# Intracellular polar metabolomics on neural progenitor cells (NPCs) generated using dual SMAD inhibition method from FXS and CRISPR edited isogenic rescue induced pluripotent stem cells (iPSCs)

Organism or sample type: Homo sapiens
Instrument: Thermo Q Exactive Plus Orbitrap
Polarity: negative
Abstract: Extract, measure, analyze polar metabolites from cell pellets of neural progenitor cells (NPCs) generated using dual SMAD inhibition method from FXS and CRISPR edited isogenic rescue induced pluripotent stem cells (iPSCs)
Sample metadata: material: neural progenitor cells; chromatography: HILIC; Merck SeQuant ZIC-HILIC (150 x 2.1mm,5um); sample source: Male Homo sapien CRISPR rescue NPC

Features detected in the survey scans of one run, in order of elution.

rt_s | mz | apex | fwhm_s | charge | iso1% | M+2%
170 | 136.990 | 7.6e4 | 19 | - | - | -
172 | 194.905 | 7.7e5 | 106 | - | - | -
172 | 293.176 | 2.9e5 | 109 | - | - | -
172 | 108.032 | 1.1e5 | 6 | - | - | -
172 | 140.071 | 7.7e4 | 16 | - | - | -
172 | 220.101 | 7.3e4 | 7 | - | - | -
173 | 115.014 | 2.0e5 | 6 | - | - | -
173 | 209.045 | 1.5e5 | 23 | - | - | -
173 | 73.016 | 1.0e5 | 6 | - | - | -
173 | 119.043 | 9.2e4 | 6 | - | - | -
173 | 197.082 | 9.1e4 | 9 | - | - | -
173 | 126.055 | 9.0e4 | 37 | - | - | -
173 | 153.066 | 8.3e4 | 20 | - | - | -
173 | 103.998 | 8.1e4 | 17 | - | - | -
175 | 98.948 | 3.5e5 | 9 | - | - | -
176 | 339.200 | 3.6e5 | 156 | - | - | -
176 | 326.188 | 1.9e5 | 109 | - | - | -
176 | 233.096 | 1.4e5 | 38 | - | - | -
176 | 179.034 | 7.3e4 | 19 | - | - | -
178 | 143.070 | 1.1e5 | 37 | - | - | -
178 | 210.931 | 1.1e5 | 30 | - | - | -
178 | 78.958 | 7.2e4 | 14 | - | - | -
179 | 131.035 | 7.0e5 | 6 | - | - | -
179 | 102.063 | 8.4e4 | 23 | - | - | -
180 | 192.981 | 1.3e5 | 13 | - | - | -
180 | 97.065 | 8.4e4 | 20 | - | - | -
180 | 138.055 | 8.2e4 | 32 | - | - | -
180 | 168.049 | 7.9e4 | 19 | - | - | -
182 | 190.965 | 2.7e5 | 12 | - | - | -
182 | 364.020 | 1.5e5 | 23 | - | - | -
182 | 117.927 | 9.8e4 | 101 | - | - | -
182 | 154.998 | 7.1e4 | 6 | - | - | -
183 | 297.153 | 3.8e5 | 156 | - | - | -
183 | 135.011 | 3.4e5 | 26 | - | - | -
183 | 265.148 | 3.1e5 | 155 | - | - | -
183 | 235.021 | 2.2e5 | 20 | 1 | 5 | 6
183 | 192.049 | 1.4e5 | 22 | - | - | -
183 | 195.905 | 1.3e5 | 93 | - | - | -
183 | 148.043 | 1.2e5 | 27 | - | - | -
183 | 94.976 | 7.9e4 | 17 | - | - | -
